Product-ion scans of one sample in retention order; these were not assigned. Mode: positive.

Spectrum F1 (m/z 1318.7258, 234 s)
m/e, rel. int.
230.1136, 100
243.1341, 43
231.1166, 30
356.2179, 24
685.3942, 20
244.1372, 16
455.2862, 15
357.2208, 14
686.3967, 14
215.1391, 13
456.2893, 13
684.3908, 12
213.0870, 7
232.1184, 6
329.1822, 5
427.2915, 4
358.2232, 4
457.2915, 4
216.1423, 4
185.1648, 3
428.2951, 3
133.0605, 3
245.1387, 3
330.1856, 2

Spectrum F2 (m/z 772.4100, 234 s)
m/e, rel. int.
318.1298, 100
243.1343, 47
356.2180, 23
215.1393, 16
183.1494, 15
86.0964, 12
213.0870, 10
212.1033, 10
455.2860, 9
544.3046, 9
221.0771, 8
211.1444, 7
314.1714, 7
543.3018, 6
471.2556, 6
772.4041, 6
331.2058, 6
184.1527, 5
213.1070, 5
542.3003, 5
417.1989, 5
330.2023, 5
332.2082, 5
427.2918, 5
300.1194, 4
244.1297, 3
214.1077, 3
212.1474, 3

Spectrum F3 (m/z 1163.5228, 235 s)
m/e, rel. int.
934.4106, 100
534.2183, 47
1163.5396, 34
916.4006, 33
245.1128, 25
230.1131, 24
821.3288, 20
120.0803, 15
516.2087, 15
185.0915, 14
167.0810, 14
906.4162, 13
647.3020, 11
157.0965, 10
528.3367, 9
489.2332, 9
876.4070, 9
619.2923, 9
314.1475, 9
1127.5253, 9
659.3372, 8
419.1937, 8
217.0815, 8
803.3170, 8
605.2553, 8
660.3412, 7
207.1122, 7
401.1823, 7

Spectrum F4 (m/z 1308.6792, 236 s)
m/e, rel. int.
674.3492, 100
527.2816, 31
217.1339, 18
430.2303, 16
226.1190, 14
245.1289, 10
120.0808, 8
977.5263, 5
900.3911, 5
569.2567, 5
470.2414, 4
470.1861, 4
323.1716, 4
557.2720, 3
427.2563, 3
355.1618, 3
1096.5071, 3
198.1239, 3
313.1514, 2
315.1679, 2
656.3384, 2
413.2044, 2

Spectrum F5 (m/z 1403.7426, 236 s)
m/e, rel. int.
541.2980, 100
769.4094, 67
245.1132, 58
330.2025, 51
212.1029, 48
183.1491, 38
413.2036, 35
211.1440, 21
422.2410, 21
768.4141, 13
243.1341, 12
246.1163, 12
650.3522, 10
414.2066, 10
309.1560, 9
312.1927, 7
314.1701, 7
394.2461, 7
215.1389, 6
524.2986, 5
427.2572, 5
184.1077, 5
405.2120, 4
244.1331, 4
229.1554, 4
167.0814, 4
195.0762, 4
525.3092, 3

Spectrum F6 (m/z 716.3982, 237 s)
m/e, rel. int.
407.2009, 100
226.1227, 66
183.1524, 25
129.1041, 20
86.0976, 18
211.1478, 17
472.2839, 16
226.1588, 16
340.1387, 15
217.1390, 15
292.1352, 14
115.0882, 13
198.1271, 13
390.1740, 12
293.1191, 11
310.1463, 8
84.0820, 7
245.1334, 7
425.2303, 7
169.1366, 6
104.0543, 6
120.0824, 6
510.2477, 6
506.2742, 5
84.0455, 5
244.1333, 5
110.0731, 5
197.1315, 5

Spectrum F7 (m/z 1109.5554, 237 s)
m/e, rel. int.
314.1712, 100
217.1184, 25
635.3386, 24
229.1548, 23
617.3284, 17
427.2559, 15
296.1607, 9
419.2297, 8
391.2350, 6
183.1491, 4
211.1441, 3
488.2857, 3
475.2215, 2
195.1128, 2

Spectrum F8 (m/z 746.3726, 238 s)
m/e, rel. int.
245.1179, 100
489.2438, 27
217.1375, 22
159.1154, 9
502.2760, 7
560.2827, 6
392.1898, 5
120.0826, 5
187.1109, 5
245.0863, 5
141.1045, 5
355.2044, 5
192.1052, 4
316.1717, 4
258.1493, 4
169.1000, 4
296.1660, 4
474.2811, 3
245.0737, 3
240.1385, 3
360.1986, 2
115.0882, 2
110.0728, 2
244.1701, 2
289.1607, 2
288.1764, 2

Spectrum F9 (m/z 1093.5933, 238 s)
m/e, rel. int.
459.2608, 100
360.1921, 76
263.1393, 43
169.1336, 31
197.1286, 30
314.1716, 24
217.1186, 6
635.3391, 5
617.3289, 4
427.2560, 4
1093.5803, 3
183.1492, 3
126.0549, 3
211.1443, 3
296.1611, 2
419.2301, 2
195.1128, 2

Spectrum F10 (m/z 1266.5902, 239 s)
m/e, rel. int.
491.2492, 100
344.1816, 30
227.1030, 18
217.1340, 14
229.1187, 13
245.1288, 10
374.1716, 10
199.1080, 9
120.0810, 6
203.1030, 4
183.1131, 3
229.1551, 3
392.1826, 3
411.1883, 3
574.2499, 3
340.1509, 2
326.1711, 2
247.1290, 2

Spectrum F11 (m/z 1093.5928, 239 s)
m/e, rel. int.
314.1708, 100
229.1546, 32
217.1181, 26
460.2625, 26
360.1911, 22
459.2590, 21
361.1941, 20
635.3371, 18
263.1389, 17
169.1333, 14
461.2628, 14
617.3267, 14
197.1281, 14
427.2549, 14
264.1416, 10
296.1604, 9
362.1964, 7
419.2293, 7
212.1026, 6
183.1491, 6
391.2341, 5
315.1733, 5
211.1438, 4
198.1313, 4
170.1367, 4
126.0548, 4
491.2488, 3
488.2841, 2

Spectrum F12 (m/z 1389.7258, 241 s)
m/e, rel. int.
440.2500, 100
229.1547, 87
755.3901, 64
212.1029, 60
527.2444, 18
184.1079, 9
167.0814, 8
195.0762, 6
738.3640, 5
343.1970, 5
413.2035, 4
309.1477, 4
553.3334, 4
244.1292, 4
510.2192, 4
316.1504, 3
482.2235, 3
423.2240, 3
397.1356, 3
326.1717, 3
300.1194, 3
325.1871, 2
264.1342, 2
737.3785, 2
183.1493, 2

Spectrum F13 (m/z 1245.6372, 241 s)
m/e, rel. int.
440.2504, 100
229.1549, 87
755.3910, 66
212.1031, 59
491.2493, 22
527.2451, 17
244.1294, 15
184.1082, 9
344.1817, 8
245.1311, 7
167.0815, 7
195.0766, 6
738.3640, 5
441.2531, 5
227.1030, 5
343.1974, 4
413.2041, 4
309.1482, 4
326.1716, 4
316.1505, 4
217.1339, 4
510.2194, 4
754.4479, 4
553.3339, 4
423.2249, 4
482.2240, 3
183.1491, 3
264.1349, 2

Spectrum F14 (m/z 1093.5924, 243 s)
m/e, rel. int.
459.2595, 100
360.1915, 83
263.1390, 48
169.1335, 35
197.1285, 33
314.1712, 25
427.2556, 11
217.1185, 6
635.3379, 5
126.0549, 4
617.3276, 4
428.2583, 3
294.1816, 3
1093.5776, 3
296.1608, 2
195.1128, 2
183.1494, 2

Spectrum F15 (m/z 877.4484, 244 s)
m/e, rel. int.
439.2912, 100
326.2076, 92
229.1550, 45
211.1443, 36
183.1494, 33
244.1294, 17
877.4605, 16
226.1190, 15
325.1871, 13
226.1553, 10
634.3900, 10
357.2493, 9
129.1023, 7
217.1338, 7
438.2715, 6
440.2498, 5
98.0601, 5
277.0857, 4
601.3684, 4
813.4403, 4
126.0549, 3
422.2401, 3
535.3216, 3
528.2871, 3
259.0747, 2
308.1978, 2
391.2011, 2

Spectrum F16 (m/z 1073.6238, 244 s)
m/e, rel. int.
439.2922, 100
326.2078, 98
440.2952, 67
229.1550, 57
327.2110, 42
183.1493, 41
211.1442, 39
314.1715, 26
230.1582, 13
212.1474, 10
315.1747, 9
184.1525, 9
217.1184, 6
226.1552, 5
126.0548, 5
636.3423, 5
635.3378, 4
618.3317, 3
427.2556, 3
617.3292, 3
195.1129, 3
296.1611, 2
308.1971, 2

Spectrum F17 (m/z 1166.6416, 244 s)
m/e, rel. int.
939.5134, 100
1166.6395, 62
865.4767, 26
638.3506, 24
308.1972, 18
620.3407, 15
409.2454, 13
537.3028, 12
200.1390, 11
391.2351, 10
921.5032, 9
302.1714, 8
764.4291, 8
610.3566, 6
183.1490, 6
834.4705, 6
211.1440, 5
169.1332, 5
294.1818, 5
594.3446, 4
403.2201, 4
636.3715, 4
440.2501, 4
523.2872, 4
1148.6271, 4
519.2922, 4
426.2719, 4
312.1917, 4

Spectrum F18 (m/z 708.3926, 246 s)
m/e, rel. int.
293.1685, 100
183.1536, 83
211.1493, 82
618.3770, 64
247.1617, 63
326.2160, 62
347.1805, 53
275.1575, 48
152.0853, 45
319.1850, 37
206.0975, 34
329.1694, 33
251.1565, 28
672.3888, 28
116.0732, 27
383.2031, 26
234.0933, 24
265.1726, 24
365.1914, 23
110.0737, 22
576.3664, 20
223.1609, 19
224.1086, 18
301.1738, 18
557.3232, 16
188.0862, 14
439.3032, 14
355.2068, 13

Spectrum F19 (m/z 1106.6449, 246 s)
m/e, rel. int.
229.1548, 100
440.2502, 69
212.1030, 52
441.2532, 45
326.2077, 28
230.1580, 25
439.2921, 23
669.3630, 17
183.1492, 13
668.3599, 12
327.2108, 12
211.1441, 12
213.1061, 10
184.1081, 8
167.0815, 6
195.0763, 5
201.1236, 5
343.1978, 4
212.1478, 3
309.1482, 3
652.3362, 3
423.2259, 3
184.1523, 3
651.3370, 3
326.1718, 3
264.1345, 2

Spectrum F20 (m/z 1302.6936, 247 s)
m/e, rel. int.
440.2516, 100
229.1552, 88
212.1034, 50
668.3622, 30
184.1083, 8
167.0817, 6
314.1722, 6
195.0767, 5
343.1987, 5
201.1237, 4
651.3366, 4
423.2257, 4
309.1492, 4
326.1722, 3
264.1348, 3
377.2198, 2
183.1496, 2

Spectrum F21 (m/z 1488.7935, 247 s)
m/e, rel. int.
440.2513, 100
229.1551, 88
212.1033, 49
668.3614, 34
698.3878, 23
278.1509, 15
500.2721, 15
599.3202, 14
527.2827, 9
716.3976, 9
184.1081, 7
391.2355, 6
821.3917, 6
617.3307, 6
167.0816, 6
195.0764, 5
343.1984, 5
651.3367, 5
201.1236, 5
377.2197, 5
296.1612, 4
183.1494, 4
309.1479, 4
326.1722, 4
423.2260, 3
268.1667, 3
419.2299, 3
264.1355, 2

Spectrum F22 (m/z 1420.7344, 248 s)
m/e, rel. int.
440.2526, 100
229.1552, 83
212.1033, 54
668.3647, 34
167.0814, 6
343.1995, 6
184.1083, 6
195.0766, 6
226.1189, 5
309.1480, 5
423.2260, 4
651.3357, 4
326.1718, 4
472.2417, 4
201.1237, 4
636.2964, 3
355.1625, 2

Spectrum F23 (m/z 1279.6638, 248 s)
m/e, rel. int.
645.3293, 100
340.1327, 59
425.2222, 28
217.1371, 28
453.2171, 19
343.1978, 18
644.3390, 17
627.3164, 14
183.1493, 13
510.2374, 12
471.2276, 9
459.2601, 9
358.1432, 8
360.1920, 7
211.1442, 7
288.1922, 7
199.1080, 7
344.2004, 6
181.0972, 6
209.0922, 5
698.3851, 5
245.1313, 5
419.2321, 4
263.1396, 4
229.1010, 4
201.1056, 4
169.1336, 4
227.1028, 3

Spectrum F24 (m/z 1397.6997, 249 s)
m/e, rel. int.
645.3293, 100
340.1320, 58
425.2227, 30
217.1364, 28
1397.7112, 26
343.1969, 21
453.2160, 18
644.3395, 18
183.1487, 18
627.3145, 15
510.2359, 14
211.1434, 12
686.3969, 11
244.1295, 10
358.1433, 10
344.1991, 8
181.0969, 8
471.2257, 8
1170.6047, 7
428.2137, 7
229.1539, 7
288.1912, 7
199.1073, 7
209.0913, 7
687.3987, 6
226.1186, 6
245.1310, 6
227.1019, 6

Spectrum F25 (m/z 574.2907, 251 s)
m/e, rel. int.
183.1491, 100
229.1548, 71
330.2021, 71
211.1441, 49
217.1337, 33
245.1285, 25
86.0964, 23
342.1835, 21
360.1945, 16
215.1391, 12
104.0527, 11
233.1496, 9
312.1917, 8
247.1110, 7
455.2652, 7
219.1161, 7
197.0919, 5
201.1055, 5
116.0706, 5
187.1076, 5
153.0658, 4
120.0808, 4
324.2281, 4
296.1965, 4
427.2716, 4
477.2702, 4
229.1004, 3
215.1027, 3

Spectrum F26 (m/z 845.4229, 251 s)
m/e, rel. int.
226.1554, 100
845.4160, 78
129.1022, 63
217.1339, 60
343.2345, 53
359.1926, 32
781.4223, 32
259.0753, 13
246.1818, 10
587.3547, 10
262.1402, 9
244.1291, 7
244.1655, 7
341.1822, 6
183.1493, 6
340.1334, 6
245.1289, 5
475.2034, 5
603.3142, 5
411.2021, 5
167.0818, 5
195.0763, 5
356.1284, 5
292.1288, 4
470.2763, 4
226.1173, 4
229.1553, 4
235.1180, 4

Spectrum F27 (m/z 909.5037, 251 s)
m/e, rel. int.
226.1189, 100
680.3973, 93
468.2453, 82
581.3300, 57
339.2029, 50
909.5114, 43
198.1238, 17
230.1139, 17
553.3346, 15
115.0864, 13
652.4016, 13
243.1350, 12
567.3132, 11
440.2511, 8
356.2179, 8
197.1284, 7
227.1029, 7
371.1927, 7
215.1391, 7
450.2347, 6
422.2406, 6
451.2195, 6
337.1515, 5
469.2302, 5
340.1881, 5
470.2327, 5
311.2066, 4
455.2874, 4

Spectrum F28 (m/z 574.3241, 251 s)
m/e, rel. int.
183.1494, 100
330.2027, 62
211.1444, 50
217.1340, 33
229.1551, 27
86.0965, 26
342.1843, 25
245.1289, 24
360.1953, 11
215.1393, 10
233.1501, 8
312.1923, 8
455.2674, 7
574.3249, 7
104.0529, 7
324.2285, 6
201.1057, 5
120.0808, 5
219.1165, 5
247.1115, 5
427.2731, 4
477.2700, 4
116.0707, 3
229.1010, 3
296.1968, 3
181.0975, 2
324.1752, 2
199.1808, 2

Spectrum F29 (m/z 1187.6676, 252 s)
m/e, rel. int.
326.2077, 100
229.1549, 25
314.1715, 11
553.3340, 9
200.1394, 6
692.3782, 4
325.1876, 3
635.3439, 3
691.3748, 3
217.1185, 3
183.1493, 2
211.1443, 2
225.0984, 2
617.3286, 2

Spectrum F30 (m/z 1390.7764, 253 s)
m/e, rel. int.
838.4434, 100
594.3240, 46
337.2238, 33
365.2186, 26
230.1138, 17
183.1493, 14
609.3392, 12
155.0815, 8
252.1346, 7
217.1339, 5
577.2983, 5
581.3440, 4
245.1288, 4
741.3918, 3
240.1710, 3
821.4171, 3
399.2038, 2
440.2506, 2
484.2915, 2

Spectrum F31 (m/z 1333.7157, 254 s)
m/e, rel. int.
839.4462, 100
838.4437, 55
337.2238, 41
594.3241, 40
365.2185, 31
595.3275, 31
230.1138, 23
183.1493, 19
338.2266, 15
155.0814, 13
366.2216, 12
609.3392, 11
610.3419, 9
252.1345, 9
217.1338, 7
245.1287, 5
577.2999, 5
231.1168, 4
240.1710, 4
581.3445, 3
184.1525, 3
578.3010, 3
440.2519, 3
742.3951, 3
822.4215, 3
582.3477, 3
127.0865, 3
730.3588, 2

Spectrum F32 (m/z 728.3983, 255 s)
m/e, rel. int.
484.2884, 100
337.2318, 48
183.1535, 40
365.2276, 36
155.0849, 27
330.2106, 21
217.1387, 19
211.1491, 14
245.1344, 12
127.0893, 11
252.1405, 10
387.2345, 8
240.1765, 8
268.1723, 8
86.0981, 6
484.2023, 5
399.2131, 5
631.3613, 4
183.1330, 4
120.0833, 3
484.1667, 3
337.1816, 3
609.3563, 3
233.1552, 3
365.1712, 2
312.1996, 2

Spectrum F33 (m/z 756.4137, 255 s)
m/e, rel. int.
315.1549, 100
158.1174, 78
428.2387, 76
230.1135, 65
287.1602, 42
527.3057, 19
512.2689, 7
183.1490, 7
329.1817, 7
546.2797, 7
229.1545, 6
213.0867, 5
86.0963, 4
212.1029, 4
337.2233, 4
155.0813, 4
211.1442, 4
499.3112, 3
230.1571, 3
133.0605, 3
441.2527, 3
511.3221, 3
217.1334, 2
358.1968, 2
365.2163, 2

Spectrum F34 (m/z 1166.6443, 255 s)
m/e, rel. int.
852.4843, 100
1166.6422, 61
952.5113, 47
638.3526, 31
308.1980, 28
620.3419, 18
723.4055, 18
537.3043, 17
409.2467, 17
391.2359, 15
202.0824, 15
851.4637, 14
215.1394, 13
834.4701, 13
939.5171, 12
183.1494, 10
594.3546, 9
622.3577, 8
211.1443, 8
1148.6332, 8
934.5005, 8
610.3481, 8
294.1826, 7
935.4838, 6
965.5679, 6
519.2941, 6
312.1928, 5
839.4293, 5

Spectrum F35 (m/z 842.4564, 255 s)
m/e, rel. int.
842.4503, 100
597.3329, 46
598.3341, 42
338.2262, 40
183.1487, 37
337.2230, 37
339.2289, 33
596.3309, 28
367.2236, 27
155.0810, 26
366.2212, 22
184.1523, 19
230.1136, 19
365.2185, 18
231.1163, 18
232.1181, 14
340.2311, 14
368.2265, 14
331.1609, 14
484.2916, 13
512.2867, 12
217.1335, 11
595.3277, 11
612.3480, 10
252.1337, 10
253.1373, 10
613.3508, 9
156.0845, 9

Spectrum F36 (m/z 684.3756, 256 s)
m/e, rel. int.
326.2077, 100
229.1550, 34
441.2537, 11
86.0963, 10
183.1492, 10
226.1190, 7
440.2508, 6
376.1725, 6
375.1698, 6
211.1442, 5
242.1503, 5
200.1395, 5
344.1832, 5
286.1764, 4
155.0813, 4
120.0808, 4
110.0712, 3
296.1609, 3
98.0599, 3
115.0865, 3
184.1526, 3
212.1029, 3
195.1129, 3
235.1190, 3
126.0549, 3
287.1796, 3
338.2268, 3
217.1337, 3

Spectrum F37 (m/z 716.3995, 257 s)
m/e, rel. int.
357.2222, 100
226.1243, 63
169.1375, 19
197.1332, 19
136.0787, 16
340.1956, 15
242.1560, 14
520.2899, 14
243.1402, 14
198.1284, 12
233.1344, 11
115.0891, 11
260.1671, 10
389.1930, 9
261.1299, 9
357.1675, 7
360.2009, 6
226.0963, 6
617.3455, 6
488.2632, 5
244.1357, 5
342.1902, 5
84.0461, 4
101.0731, 4
357.1440, 3
98.0621, 3
585.3188, 3
457.2567, 3

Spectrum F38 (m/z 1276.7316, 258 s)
m/e, rel. int.
838.4428, 100
594.3235, 47
337.2234, 37
365.2181, 26
230.1137, 16
183.1491, 15
609.3387, 12
155.0813, 8
252.1344, 6
217.1336, 6
245.1286, 5
577.2983, 5
581.3443, 3
741.3907, 3
821.4145, 3
240.1708, 3
211.1440, 2
484.2905, 2
512.2864, 2

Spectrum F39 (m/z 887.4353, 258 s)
m/e, rel. int.
229.1551, 100
440.2513, 96
212.1033, 60
184.1083, 11
755.3922, 8
167.0816, 8
195.0766, 6
527.2460, 6
309.1480, 6
281.0779, 5
343.1983, 5
394.1623, 5
423.2256, 4
245.1137, 3
245.0774, 3
326.1719, 3
264.1346, 3
553.3343, 3
325.1873, 3
377.2190, 3
183.1494, 3
299.0882, 3
605.2569, 2
253.0825, 2
316.1511, 2

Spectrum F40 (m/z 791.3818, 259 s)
m/e, rel. int.
245.1133, 100
489.2339, 30
217.1336, 18
213.1234, 12
239.1391, 9
185.1282, 8
249.1235, 6
457.2448, 5
195.1126, 5
364.1865, 4
493.2443, 4
114.0910, 3
392.1830, 3
310.1764, 3
267.1342, 3
221.1285, 3
659.3398, 3
511.2525, 3
211.1443, 2
415.2344, 2

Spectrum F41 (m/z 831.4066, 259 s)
m/e, rel. int.
226.1555, 100
129.1023, 60
831.4053, 57
345.2140, 54
217.1340, 35
327.2034, 15
340.1330, 14
248.1610, 12
229.1551, 9
589.3339, 9
183.1496, 8
212.1037, 7
603.3142, 6
392.2203, 6
245.1291, 5
470.2773, 5
230.1554, 5
487.2021, 4
167.0815, 4
459.2066, 4
244.1659, 4
211.1443, 3
422.2403, 3
373.2245, 3
257.0961, 3
492.2834, 2

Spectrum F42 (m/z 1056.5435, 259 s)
m/e, rel. int.
439.2923, 100
211.1444, 48
183.1494, 46
324.2287, 28
229.1552, 27
316.1875, 23
618.3337, 21
617.3295, 15
326.2081, 10
440.2955, 10
317.1906, 8
116.0706, 7
212.1476, 4
184.1527, 4
127.0866, 4
217.1340, 4
155.0816, 3
513.2905, 3
512.2866, 3

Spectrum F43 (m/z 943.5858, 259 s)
m/e, rel. int.
439.2918, 100
229.1550, 45
211.1443, 38
183.1494, 32
324.2285, 27
326.2078, 8
116.0706, 6

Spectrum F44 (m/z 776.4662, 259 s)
m/e, rel. int.
316.1870, 100
251.1504, 70
183.1491, 64
776.4640, 59
223.1555, 59
211.1441, 53
526.3232, 51
110.0710, 41
461.2873, 28
178.1337, 12
298.1765, 9
421.2819, 7
308.1975, 7
219.1340, 6
429.2710, 6
639.4077, 6
433.2930, 5
272.1610, 5
86.0962, 4
206.1287, 3
319.2133, 3
393.2875, 3
324.2278, 3
671.4227, 3
330.1928, 3
348.2031, 3
229.1547, 2

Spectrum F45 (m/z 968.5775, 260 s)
m/e, rel. int.
530.3030, 100
229.1570, 32
383.2338, 18
968.5746, 18
439.2968, 16
286.1795, 16
183.1509, 12
217.1360, 11
211.1461, 9
155.0828, 9
127.0874, 7
245.1309, 6
337.2270, 5
324.2314, 4
120.0816, 4
365.2223, 4
754.4490, 4
512.2927, 3
855.4995, 3
302.1530, 3
393.2206, 3
724.3720, 3
753.4484, 2
252.1366, 2
530.2114, 2
326.2102, 2

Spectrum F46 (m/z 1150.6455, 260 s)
m/e, rel. int.
852.4835, 100
1150.6453, 67
936.5159, 50
638.3518, 33
308.1975, 28
620.3414, 20
835.4662, 19
707.4101, 18
537.3037, 18
409.2459, 17
391.2353, 16
923.5203, 14
834.4729, 13
186.0871, 13
183.1490, 12
326.2077, 12
215.1391, 12
606.3621, 10
211.1440, 10
594.3375, 9
965.5681, 8
919.4894, 8
229.1548, 8
1132.6355, 8
294.1819, 7
918.5065, 7
610.3575, 7
212.1395, 6

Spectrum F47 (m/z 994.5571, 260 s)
m/e, rel. int.
244.1287, 100
994.5516, 57
751.4306, 33
329.1450, 30
230.0768, 26
440.2491, 25
442.2290, 24
229.1543, 22
439.2912, 14
183.1487, 14
397.2083, 14
211.1437, 13
327.2093, 11
414.2349, 11
217.1331, 10
555.3129, 10
441.2964, 10
326.2068, 9
147.0759, 9
169.1331, 9
376.2226, 8
197.1278, 8
638.3488, 7
301.1507, 7
343.1605, 7
440.2989, 7
230.1574, 7
310.2120, 6

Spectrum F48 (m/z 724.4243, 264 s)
m/e, rel. int.
244.1336, 100
144.1043, 38
257.1909, 27
285.1867, 23
440.2595, 21
147.0788, 13
169.1364, 12
382.2419, 8
481.3115, 7
244.1031, 5
227.1067, 4
197.1320, 4
130.0520, 3
244.0901, 3

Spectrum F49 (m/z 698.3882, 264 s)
m/e, rel. int.
454.2749, 100
183.1524, 35
337.2299, 34
300.1978, 27
155.0840, 24
365.2253, 22
217.1375, 17
211.1478, 14
127.0886, 11
357.2201, 11
245.1331, 10
252.1390, 8
86.0976, 7
240.1751, 7
268.1707, 7
229.1590, 5
425.2385, 4
399.2112, 4
601.3462, 4
203.1426, 4
454.1979, 4
120.0825, 3
454.1649, 3
436.2641, 2

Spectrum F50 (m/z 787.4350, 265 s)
m/e, rel. int.
357.2137, 100
617.3304, 45
226.1191, 42
233.1290, 18
340.1875, 10
242.1504, 10
261.1238, 9
243.1346, 8
198.1239, 8
349.1262, 7
260.1610, 6
115.0865, 6
787.4301, 5
520.2775, 5
462.2106, 4
486.2353, 3
268.1663, 3
244.1297, 3
143.1179, 3
321.1315, 2
339.2034, 2

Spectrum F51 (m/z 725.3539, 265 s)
m/e, rel. int.
244.1336, 100
245.1369, 37
144.1042, 36
257.1907, 19
285.1867, 16
441.2624, 16
147.0788, 14
376.2308, 14
258.1941, 13
183.1524, 13
169.1364, 11
286.1897, 11
440.2590, 10
145.1076, 7
211.1479, 7
482.3147, 5
383.2451, 5
244.1034, 5
227.1065, 4
86.0977, 4
130.0518, 4
197.1320, 4
382.2415, 4
400.2067, 4
350.1447, 4
170.1401, 4
481.3102, 3
523.2675, 2

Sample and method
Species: Escherichia coli
Mass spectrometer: Orbitrap ID-X
Study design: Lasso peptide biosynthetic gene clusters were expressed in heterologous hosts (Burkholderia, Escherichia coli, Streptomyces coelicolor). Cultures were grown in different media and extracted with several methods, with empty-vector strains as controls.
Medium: LB
Method: Orbitrap ID-X LC-MS/MS
Extract: XAD resin
Project: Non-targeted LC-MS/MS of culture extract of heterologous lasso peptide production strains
